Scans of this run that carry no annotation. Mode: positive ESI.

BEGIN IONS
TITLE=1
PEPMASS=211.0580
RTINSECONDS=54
84.0473 137
97.9906 82
117.9655 108
122.0980 108
145.0729 114
149.0562 95
151.0840 114
166.0881 219
175.1135 134
211.0598 999
END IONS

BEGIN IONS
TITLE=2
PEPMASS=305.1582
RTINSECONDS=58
127.0166 190
133.0542 163
140.1082 198
144.9986 163
182.1267 198
183.1042 190
243.0844 254
303.1269 166
303.1930 226
305.1577 999
END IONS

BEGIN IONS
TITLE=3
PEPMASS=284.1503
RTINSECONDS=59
93.0683 88
121.0636 430
125.1020 124
129.0614 72
133.0874 212
136.0727 76
154.0115 81
266.1366 999
267.1440 164
284.1488 99
END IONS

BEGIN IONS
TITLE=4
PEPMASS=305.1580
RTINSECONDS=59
141.0549 124
148.0730 109
155.0815 117
157.0741 86
158.0778 105
196.0897 95
246.1008 86
260.9091 90
276.0844 88
305.1579 999
END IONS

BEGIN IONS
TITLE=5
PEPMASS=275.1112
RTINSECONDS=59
97.0295 148
140.9526 269
141.0495 187
160.1014 156
178.0468 248
182.0336 174
188.0727 182
202.0431 174
256.1273 187
275.1101 999
END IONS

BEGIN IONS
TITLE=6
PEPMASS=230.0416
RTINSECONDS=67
84.0794 670
86.0982 493
97.9914 493
140.0758 531
149.0970 683
151.1587 544
193.1201 531
193.2004 544
200.1820 594
230.0416 999
END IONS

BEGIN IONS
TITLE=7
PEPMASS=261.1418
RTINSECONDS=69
84.0431 522
86.0971 956
93.0117 152
121.0687 148
129.0015 159
132.1014 999
134.9943 159
147.0067 244
199.0562 194
244.1233 360
END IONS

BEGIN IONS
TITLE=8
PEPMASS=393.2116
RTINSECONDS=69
134.0574 122
148.0361 119
149.0218 425
157.0719 139
235.0125 130
250.0583 144
290.8398 147
327.0580 125
391.1379 125
393.2098 999
END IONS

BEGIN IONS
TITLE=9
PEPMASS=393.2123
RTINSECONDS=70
105.0464 149
149.0277 191
150.0357 135
229.0362 115
233.0335 129
254.0448 182
261.1324 149
339.1384 160
347.1835 138
393.2095 999
END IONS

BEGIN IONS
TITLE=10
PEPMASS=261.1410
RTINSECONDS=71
84.0448 213
86.0961 569
102.0553 93
115.0572 97
132.1022 999
170.0610 160
195.9681 86
196.0415 93
198.1128 308
244.1113 286
END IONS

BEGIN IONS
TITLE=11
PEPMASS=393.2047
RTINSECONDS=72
121.0632 104
144.0777 98
149.0236 265
152.0728 104
207.0809 89
244.1482 104
327.1694 100
347.1965 150
365.2001 111
393.2083 999
END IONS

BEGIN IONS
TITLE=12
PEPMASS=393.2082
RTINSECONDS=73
88.0373 108
118.0633 144
131.0963 116
149.0218 222
153.1664 138
164.9933 106
193.0181 125
196.9909 106
391.1972 116
393.2140 999
END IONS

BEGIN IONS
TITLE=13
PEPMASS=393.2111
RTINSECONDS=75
144.9988 100
149.0247 398
200.1332 105
212.1333 127
242.2797 100
276.1393 113
281.1685 192
345.1427 113
347.1863 108
393.2068 999
END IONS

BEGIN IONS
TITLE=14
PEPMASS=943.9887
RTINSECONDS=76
321.1120 150
397.0988 186
452.1394 203
610.9154 155
663.5379 159
696.1641 190
713.1188 186
722.9410 203
812.2927 172
943.9903 999
END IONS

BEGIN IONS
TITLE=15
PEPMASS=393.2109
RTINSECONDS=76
84.0445 323
97.0287 345
117.0688 316
124.0772 330
130.0514 338
149.0233 489
213.0491 381
347.1881 503
351.0951 352
393.2160 999
END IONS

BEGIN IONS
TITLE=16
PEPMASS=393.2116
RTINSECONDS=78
140.9988 114
149.0229 440
188.0835 123
192.0558 117
225.0636 128
227.0361 126
248.1551 143
297.1003 131
347.1840 148
393.2088 999
END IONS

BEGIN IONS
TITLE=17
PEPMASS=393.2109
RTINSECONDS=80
149.0196 239
233.1120 202
239.0535 182
272.0958 178
302.0956 174
309.0840 178
329.1857 243
340.9615 182
345.7420 194
393.2107 999
END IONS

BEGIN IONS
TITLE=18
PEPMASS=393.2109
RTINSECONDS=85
151.1468 95
169.9861 95
230.1390 108
259.0192 100
288.8494 97
307.1822 121
332.1583 92
363.9694 116
379.8205 103
393.2131 999
END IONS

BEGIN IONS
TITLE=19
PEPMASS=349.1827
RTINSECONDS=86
132.0806 58
135.0663 73
138.0593 64
171.0658 60
188.0704 100
218.9978 75
224.8815 70
226.0423 81
288.0393 63
349.1835 999
END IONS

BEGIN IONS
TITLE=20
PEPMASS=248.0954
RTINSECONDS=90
136.0468 140
136.0725 381
141.0557 956
154.0491 175
203.0339 999
228.1636 144
230.1007 202
231.0694 579
246.1622 136
248.0926 210
END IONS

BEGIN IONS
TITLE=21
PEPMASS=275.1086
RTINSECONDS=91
74.9525 111
99.9853 80
153.0555 87
156.0785 78
188.0748 213
202.0522 107
225.0018 107
246.8787 118
257.2531 80
275.1108 999
END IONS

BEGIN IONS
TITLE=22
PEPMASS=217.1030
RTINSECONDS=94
120.0886 198
127.1527 139
133.0864 131
144.0792 210
151.0198 127
162.0343 174
170.1536 131
193.0117 163
198.1443 194
217.1051 999
END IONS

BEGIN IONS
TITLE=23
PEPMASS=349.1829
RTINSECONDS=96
99.0772 120
101.0616 117
136.0786 105
140.0694 105
143.0892 164
148.9360 114
199.1516 129
217.0140 111
329.1798 129
349.1801 999
END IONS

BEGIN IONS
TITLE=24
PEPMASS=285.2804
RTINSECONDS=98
97.0635 215
103.0759 157
121.1055 97
142.0948 106
206.9707 99
221.2222 102
239.1521 180
243.2348 136
247.2399 106
285.2790 999
END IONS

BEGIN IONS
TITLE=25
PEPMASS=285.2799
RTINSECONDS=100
83.0863 599
89.0576 999
103.0756 599
111.1269 599
112.1196 628
179.1268 685
179.1467 999
243.1634 585
245.0270 628
266.1921 771
END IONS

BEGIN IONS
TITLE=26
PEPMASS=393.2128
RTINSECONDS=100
143.1345 153
149.0227 314
210.0808 157
219.0461 150
224.9967 175
245.0350 157
291.0410 153
365.1981 189
370.1999 146
393.2141 999
END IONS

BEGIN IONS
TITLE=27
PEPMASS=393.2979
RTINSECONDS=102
81.0316 219
139.0793 230
149.0279 264
152.0313 213
175.0033 241
224.0327 314
236.0904 213
321.1332 230
325.1373 230
393.2932 999
END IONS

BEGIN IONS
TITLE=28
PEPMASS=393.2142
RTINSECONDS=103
121.0305 158
134.0572 118
149.0235 222
167.0440 118
279.9242 127
347.1854 220
365.2006 135
380.9375 129
391.2825 132
393.2105 999
END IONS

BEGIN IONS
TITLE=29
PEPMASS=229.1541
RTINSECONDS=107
84.0789 157
86.0958 470
97.9905 203
116.0725 999
143.0154 184
166.0325 166
182.9126 193
186.9544 175
212.1065 161
229.1519 644
END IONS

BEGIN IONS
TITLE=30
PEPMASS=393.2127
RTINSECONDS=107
149.0194 305
167.0324 130
191.0513 115
246.1119 151
284.1000 115
307.1606 112
355.1814 145
377.8941 160
391.2122 121
393.2078 999
END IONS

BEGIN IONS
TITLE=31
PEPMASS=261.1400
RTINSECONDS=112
84.0449 225
86.0605 158
86.0947 599
87.1023 108
111.0443 136
132.1021 999
142.0450 180
147.0197 89
189.0708 91
244.1115 120
END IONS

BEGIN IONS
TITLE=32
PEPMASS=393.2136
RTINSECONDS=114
149.0247 999
179.0184 177
341.0606 158
347.1862 373
355.1869 237
357.1608 177
357.2021 324
361.9052 173
391.2115 211
391.2673 245
END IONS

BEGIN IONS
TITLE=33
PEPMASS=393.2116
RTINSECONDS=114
149.0243 131
167.0349 131
170.1219 95
198.0543 101
225.0524 97
327.1635 149
347.1893 139
355.1906 151
365.2078 99
393.2068 999
END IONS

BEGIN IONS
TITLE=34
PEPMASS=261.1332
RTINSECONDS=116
84.0783 36
86.0938 41
98.1040 57
116.9902 37
132.1025 149
134.9943 33
188.0686 97
214.1376 39
238.0964 34
261.1312 999
END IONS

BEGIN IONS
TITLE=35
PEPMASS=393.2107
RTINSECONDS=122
139.0100 126
149.0211 429
159.0327 139
165.0634 135
170.0620 129
183.1012 145
198.1078 123
347.1894 381
359.2513 180
393.2116 999
END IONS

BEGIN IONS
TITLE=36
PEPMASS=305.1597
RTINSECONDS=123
110.0695 94
113.0585 202
128.0604 91
157.0888 94
188.0650 112
197.0751 87
208.9749 151
260.0800 85
281.0544 106
305.1562 999
END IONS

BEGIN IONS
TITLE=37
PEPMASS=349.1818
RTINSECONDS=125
123.1053 110
148.0823 110
180.9329 138
211.1330 118
253.0318 108
300.9119 103
329.1714 160
347.1792 190
347.3146 115
349.1792 999
END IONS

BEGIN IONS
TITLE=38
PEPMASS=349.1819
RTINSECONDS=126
113.0690 112
125.0476 109
185.9842 122
202.1102 137
214.0746 159
244.0555 125
302.9863 109
310.1477 144
323.8888 109
349.1819 999
END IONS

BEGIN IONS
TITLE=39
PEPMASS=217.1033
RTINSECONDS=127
113.0624 235
144.0804 479
151.0317 155
155.0758 181
160.9863 86
172.1348 114
176.1034 130
188.0664 98
198.9917 133
217.1034 999
END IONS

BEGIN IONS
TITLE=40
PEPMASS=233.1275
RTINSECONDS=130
83.9735 131
102.0552 621
132.9592 131
146.0598 277
153.0509 143
187.1295 149
188.0696 999
198.1420 178
216.1220 137
233.1269 220
END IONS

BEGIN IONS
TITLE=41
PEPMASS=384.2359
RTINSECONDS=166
87.0431 143
89.0588 999
90.0622 68
102.0661 205
124.0812 215
133.0847 630
144.0753 83
155.1003 116
177.1122 295
382.2047 61
END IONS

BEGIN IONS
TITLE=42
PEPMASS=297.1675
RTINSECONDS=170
122.0557 22
129.0705 33
208.0852 29
234.0857 32
235.1634 36
252.0632 58
257.2514 24
278.0496 33
295.1505 592
297.1677 999
END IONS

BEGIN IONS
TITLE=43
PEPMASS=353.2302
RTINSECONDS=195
79.0553 19
91.0516 24
147.1173 17
293.1363 41
293.2050 21
295.1549 18
351.1407 36
351.1707 24
351.2258 66
353.2309 999
END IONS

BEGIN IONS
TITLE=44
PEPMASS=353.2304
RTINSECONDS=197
81.0706 62
142.0786 46
151.1082 48
171.0157 41
235.1465 50
293.1323 85
294.1488 71
351.1487 44
351.2153 660
353.2317 999
END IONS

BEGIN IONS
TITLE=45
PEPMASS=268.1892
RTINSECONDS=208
81.0706 178
91.0515 131
166.1241 113
167.1058 161
190.0381 134
238.1176 119
249.1960 119
253.0859 146
255.1650 146
268.1927 999
END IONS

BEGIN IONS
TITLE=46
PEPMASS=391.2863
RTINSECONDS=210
145.1020 470
214.1255 215
279.2328 235
337.2508 450
344.2206 198
355.2676 999
356.2708 388
372.2144 185
373.2771 232
389.2397 324
END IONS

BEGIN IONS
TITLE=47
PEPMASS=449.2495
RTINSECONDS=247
81.0690 60
93.0703 73
107.0844 179
121.1022 90
149.1333 999
150.1352 94
207.1729 64
269.1794 83
329.1957 173
411.2961 52
END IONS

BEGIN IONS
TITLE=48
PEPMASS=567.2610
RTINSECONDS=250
98.9828 421
200.1076 267
350.1512 302
475.1761 513
479.1685 697
497.1838 999
531.2406 957
549.2468 759
550.2532 304
567.2629 664
END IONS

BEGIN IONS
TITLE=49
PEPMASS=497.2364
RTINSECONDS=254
119.0837 47
133.1025 62
175.1506 82
375.2126 59
377.1949 62
435.2355 195
437.2128 133
438.2225 42
495.2562 999
497.2358 720
END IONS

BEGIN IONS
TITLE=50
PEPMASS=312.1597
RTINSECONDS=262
112.0741 330
115.0526 251
141.0702 999
169.0657 384
197.0559 259
199.0755 435
227.0685 401
293.2106 327
295.2258 164
312.1560 726
END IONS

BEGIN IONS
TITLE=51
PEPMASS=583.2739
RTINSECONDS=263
119.0841 64
145.1005 75
201.1658 81
341.2113 58
401.2314 65
461.2519 68
521.2697 102
523.2514 89
581.2932 999
583.2745 960
END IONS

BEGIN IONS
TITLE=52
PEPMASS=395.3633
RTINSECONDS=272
97.0635 27
124.1129 50
126.0218 41
138.1261 36
180.1757 65
197.2014 498
198.1844 183
377.3517 152
393.2242 35
395.3636 999
END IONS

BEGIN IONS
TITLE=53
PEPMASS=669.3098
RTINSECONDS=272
145.1013 63
227.1781 64
357.1458 143
427.2457 65
429.2325 66
487.2639 70
549.2656 59
607.3154 106
667.3300 874
669.3113 999
END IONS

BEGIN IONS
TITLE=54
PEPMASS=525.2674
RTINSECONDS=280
133.1013 87
147.1193 58
203.1786 155
227.1835 65
403.2402 97
405.2300 88
463.2639 88
465.2476 223
523.2870 831
525.2661 999
END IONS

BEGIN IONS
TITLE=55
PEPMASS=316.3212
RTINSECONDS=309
81.0689 118
95.0844 102
109.1092 97
116.9900 48
121.0669 63
268.2989 106
296.2910 78
298.3106 999
299.3161 266
316.3221 689
END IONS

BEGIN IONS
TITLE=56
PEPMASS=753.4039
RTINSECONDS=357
119.0842 31
453.2955 65
513.3217 73
573.3415 93
633.3593 92
634.3642 35
693.3801 50
751.4231 138
751.5201 999
753.4033 734
END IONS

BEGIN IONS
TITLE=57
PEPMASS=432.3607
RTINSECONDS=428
98.9847 85
120.0797 77
122.0728 43
150.0665 137
151.0749 620
152.0804 88
163.1129 48
191.1036 90
414.3506 999
415.3542 223
END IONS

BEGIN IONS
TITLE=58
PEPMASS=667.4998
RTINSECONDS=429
89.0578 57
133.0861 70
177.1111 28
283.2625 65
297.2794 999
298.2834 176
485.3614 50
545.3826 41
605.4006 30
665.4241 320
END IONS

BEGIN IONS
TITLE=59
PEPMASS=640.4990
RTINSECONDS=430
89.0593 168
133.0873 100
283.2644 374
284.2654 79
297.2794 999
298.2833 154
623.4733 97
637.3959 273
638.3959 130
640.4971 110
END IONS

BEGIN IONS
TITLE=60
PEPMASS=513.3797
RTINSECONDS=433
95.0811 6
142.0261 537
143.0288 16
206.1179 22
369.3560 8
470.4412 6
510.4309 87
511.2947 7
511.4310 35
513.3762 999
END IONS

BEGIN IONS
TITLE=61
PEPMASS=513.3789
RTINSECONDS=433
95.0842 9
142.0259 610
143.0281 22
144.0309 11
206.1171 11
369.3508 9
510.4319 75
511.3708 10
511.4348 53
513.3756 999
END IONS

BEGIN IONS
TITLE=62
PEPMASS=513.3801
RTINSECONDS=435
121.1034 15
135.1183 15
142.0257 999
143.0289 22
149.1298 14
206.1195 28
220.1323 16
510.4316 153
511.4315 88
513.3777 730
END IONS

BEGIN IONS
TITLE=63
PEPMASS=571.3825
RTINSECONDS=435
89.0585 12
133.0849 17
177.1122 7
266.1910 34
311.2940 15
551.4502 13
568.4680 8
569.3492 8
569.4056 23
571.3823 999
END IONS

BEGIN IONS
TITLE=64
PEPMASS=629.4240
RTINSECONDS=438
93.0687 13
283.2645 57
284.2696 17
311.2798 12
373.1859 20
386.3843 15
387.3310 16
626.4939 21
627.4346 16
629.4241 999
END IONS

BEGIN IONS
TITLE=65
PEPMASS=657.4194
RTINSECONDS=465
133.0844 40
177.1121 43
311.2941 440
312.2978 105
585.3974 170
637.4875 45
654.5159 59
654.5734 56
655.4465 40
657.4194 999
END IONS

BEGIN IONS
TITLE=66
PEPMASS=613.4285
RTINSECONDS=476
311.2960 82
312.2985 23
313.3013 7
329.1566 8
371.3705 13
431.3928 8
594.4753 6
610.4637 7
611.4313 22
613.4297 999
END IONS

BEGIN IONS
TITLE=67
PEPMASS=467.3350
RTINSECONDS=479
89.0596 24
95.0860 21
135.1189 21
149.1345 23
195.1216 19
446.3687 21
464.4268 45
465.3535 56
465.4293 34
467.3349 999
END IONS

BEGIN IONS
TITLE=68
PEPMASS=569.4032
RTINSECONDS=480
95.0844 39
123.1200 38
157.1053 25
275.1101 76
311.2946 186
312.2971 38
566.4213 25
566.5669 93
567.5628 50
569.4041 999
END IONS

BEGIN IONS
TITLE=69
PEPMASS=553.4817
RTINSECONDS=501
83.0849 736
109.1013 915
119.0863 670
123.1171 638
217.1975 647
263.2347 985
279.2288 846
550.4503 684
550.6370 999
551.6270 837
END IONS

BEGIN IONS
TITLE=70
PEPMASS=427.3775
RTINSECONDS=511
83.0848 69
95.0838 71
101.0939 48
109.0987 67
128.0662 42
165.0883 48
247.2378 60
309.2798 999
310.2846 158
425.3785 174
END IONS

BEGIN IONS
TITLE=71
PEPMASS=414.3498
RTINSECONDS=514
122.0695 61
123.0796 109
135.0771 55
150.0655 104
151.0748 896
152.0795 164
191.1092 198
395.3690 60
412.3643 177
414.3503 999
END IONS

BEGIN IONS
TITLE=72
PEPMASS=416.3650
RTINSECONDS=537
123.0800 62
135.0814 31
150.0681 157
151.0747 963
152.0810 115
177.0914 66
191.1075 140
205.1231 44
414.3782 43
416.3646 999
END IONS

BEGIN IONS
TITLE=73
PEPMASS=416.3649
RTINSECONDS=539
122.0728 20
123.0787 34
150.0671 77
151.0752 539
152.0801 67
177.0909 56
191.1068 132
205.1240 32
414.3797 20
416.3654 999
END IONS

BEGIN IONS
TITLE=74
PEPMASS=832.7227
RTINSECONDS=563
199.1646 25
255.2262 26
283.2606 182
284.2623 43
309.2809 89
311.2953 72
312.2965 31
828.6438 100
829.6578 39
832.7237 999
END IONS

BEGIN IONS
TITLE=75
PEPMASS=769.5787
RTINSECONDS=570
107.0857 32
187.1530 30
201.1590 27
671.3652 34
765.6190 58
766.5490 40
766.6358 125
767.5895 84
767.6400 45
769.5806 999
END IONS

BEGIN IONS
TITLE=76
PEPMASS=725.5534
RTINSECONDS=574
197.0843 41
311.2935 146
312.2949 41
371.2026 42
495.8376 74
580.3806 51
722.6014 51
723.5265 52
723.5638 70
725.5525 999
END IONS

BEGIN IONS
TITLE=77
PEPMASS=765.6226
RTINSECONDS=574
227.2006 6
283.2654 12
284.2697 7
311.2929 14
312.3017 21
330.2623 5
481.3575 7
763.5219 13
763.5948 18
765.6245 999
END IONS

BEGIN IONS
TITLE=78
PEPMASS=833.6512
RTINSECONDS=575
96.0896 7
109.0993 12
167.1479 8
309.2802 27
310.2843 23
311.2834 7
829.7224 14
830.6932 16
831.7080 9
833.6496 999
END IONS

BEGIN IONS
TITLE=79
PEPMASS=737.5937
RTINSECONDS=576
175.1066 13
225.1130 12
255.2479 10
283.2577 13
284.2678 13
315.1976 13
733.5715 10
735.4537 59
735.5961 60
737.5912 999
END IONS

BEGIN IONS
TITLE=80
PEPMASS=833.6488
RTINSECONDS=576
175.1278 19
309.2775 21
310.2896 22
814.6464 10
829.6348 13
829.7120 17
830.0978 15
830.7000 10
831.6553 17
833.6500 999
END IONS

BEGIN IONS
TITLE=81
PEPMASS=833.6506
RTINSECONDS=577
133.0800 20
135.0774 15
135.1194 16
153.0638 18
270.1339 15
309.2884 14
310.2752 20
625.4296 16
829.6306 20
833.6519 999
END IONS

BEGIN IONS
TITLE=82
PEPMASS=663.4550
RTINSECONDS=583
251.0449 138
327.0796 294
383.1434 305
439.2080 427
440.2049 130
495.2683 611
551.3281 349
607.3930 877
608.3949 327
663.4561 999
END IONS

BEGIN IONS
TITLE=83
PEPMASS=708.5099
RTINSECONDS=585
327.0818 177
383.1463 310
439.2018 605
440.2080 225
495.2654 999
496.2706 316
551.3353 206
663.4553 511
664.4564 431
708.5071 177
END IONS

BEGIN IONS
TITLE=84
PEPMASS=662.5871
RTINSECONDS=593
366.3146 39
380.3313 437
381.3282 136
422.0492 33
495.2690 47
607.3924 44
608.4061 35
659.4764 74
660.4797 34
662.5884 999
END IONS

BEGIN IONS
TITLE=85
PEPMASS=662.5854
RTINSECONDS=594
364.2935 19
366.3213 21
380.3291 308
381.3360 144
382.3379 33
383.1364 20
495.2649 46
659.4730 35
660.4574 36
662.5883 999
END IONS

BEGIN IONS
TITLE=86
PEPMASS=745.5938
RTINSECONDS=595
95.0849 21
117.0881 25
166.0962 40
175.1201 21
221.2324 32
301.0760 23
309.2813 46
351.2443 30
742.5312 24
745.5953 999
END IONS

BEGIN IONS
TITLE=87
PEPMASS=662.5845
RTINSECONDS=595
157.1048 26
164.1426 14
364.3013 17
380.3322 403
381.3329 83
382.3434 18
383.3349 16
495.2562 17
659.4751 41
662.5867 999
END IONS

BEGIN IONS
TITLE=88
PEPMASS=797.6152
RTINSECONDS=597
255.2288 14
256.2350 12
283.2629 22
284.2670 11
793.6515 7
794.5110 10
794.6637 11
795.5439 5
795.6457 24
797.6130 999
END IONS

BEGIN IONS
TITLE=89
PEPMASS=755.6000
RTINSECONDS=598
117.0888 15
204.1068 14
233.1754 16
382.2154 17
409.7697 15
683.0310 16
711.4139 14
751.6523 18
753.5799 58
755.6000 999
END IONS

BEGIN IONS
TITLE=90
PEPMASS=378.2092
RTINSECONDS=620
226.8949 109
333.1686 78
335.1660 186
336.1597 73
336.8092 55
337.1828 111
353.1817 130
354.8085 46
355.1936 999
356.1952 276
END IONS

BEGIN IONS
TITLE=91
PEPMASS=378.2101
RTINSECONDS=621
314.8515 51
333.1520 63
335.1678 159
337.1807 131
353.1902 93
354.1936 56
354.8120 80
355.1932 999
356.1959 252
357.1959 52
END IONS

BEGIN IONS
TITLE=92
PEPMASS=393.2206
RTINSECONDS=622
146.9961 166
226.8918 250
229.0486 186
305.1189 188
307.1318 211
309.1537 218
327.1612 389
329.1748 627
347.1873 999
365.1996 327
END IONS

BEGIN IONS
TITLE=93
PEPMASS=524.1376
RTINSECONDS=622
134.9935 64
180.8869 73
269.0857 67
333.1537 64
335.1670 103
353.1752 148
355.1945 193
499.1258 158
501.1216 999
502.1333 149
END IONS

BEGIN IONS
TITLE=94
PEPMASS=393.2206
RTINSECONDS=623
150.9911 293
172.8601 284
229.0565 307
269.0812 435
327.1651 600
329.1824 871
347.1858 999
348.1819 362
348.8787 289
365.1985 706
END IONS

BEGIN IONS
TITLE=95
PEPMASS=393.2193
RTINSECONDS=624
149.0229 241
270.0800 178
307.1337 195
327.1613 504
329.1726 252
345.1941 241
347.1871 999
348.1833 303
365.1970 509
370.1998 235
END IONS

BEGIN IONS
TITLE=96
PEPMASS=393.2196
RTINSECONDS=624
156.9961 182
307.1401 183
325.1467 197
327.1651 402
329.1787 349
347.1884 999
348.2029 133
348.8798 160
365.2063 289
371.1854 168
END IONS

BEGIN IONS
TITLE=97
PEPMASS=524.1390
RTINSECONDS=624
226.8938 137
287.8331 68
335.1632 105
336.8000 104
337.1786 121
355.1939 133
499.1235 193
501.1247 999
502.1336 99
503.1324 74
END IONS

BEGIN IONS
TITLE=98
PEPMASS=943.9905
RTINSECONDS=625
202.9066 87
203.0256 82
282.8794 202
316.7956 93
337.1692 85
353.1747 85
560.0687 126
584.1111 78
611.8108 100
943.9863 999
END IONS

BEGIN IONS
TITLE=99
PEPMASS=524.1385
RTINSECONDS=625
149.0019 75
208.8816 125
335.1642 122
336.1667 80
353.1753 102
355.1982 152
453.7308 99
499.1234 156
501.1237 999
502.1249 179
END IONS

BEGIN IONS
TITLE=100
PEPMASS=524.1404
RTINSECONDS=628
142.0095 68
333.1582 85
337.1785 135
351.1570 63
353.1786 97
355.1899 99
499.1195 156
501.1245 999
502.1308 167
503.1180 58
END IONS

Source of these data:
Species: Homo sapiens
Acquired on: maXis
Study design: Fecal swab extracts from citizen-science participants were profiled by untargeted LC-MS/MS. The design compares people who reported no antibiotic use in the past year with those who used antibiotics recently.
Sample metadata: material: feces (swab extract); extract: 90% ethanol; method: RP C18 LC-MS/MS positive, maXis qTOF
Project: AMG 500 antibiotics 09222016
Repository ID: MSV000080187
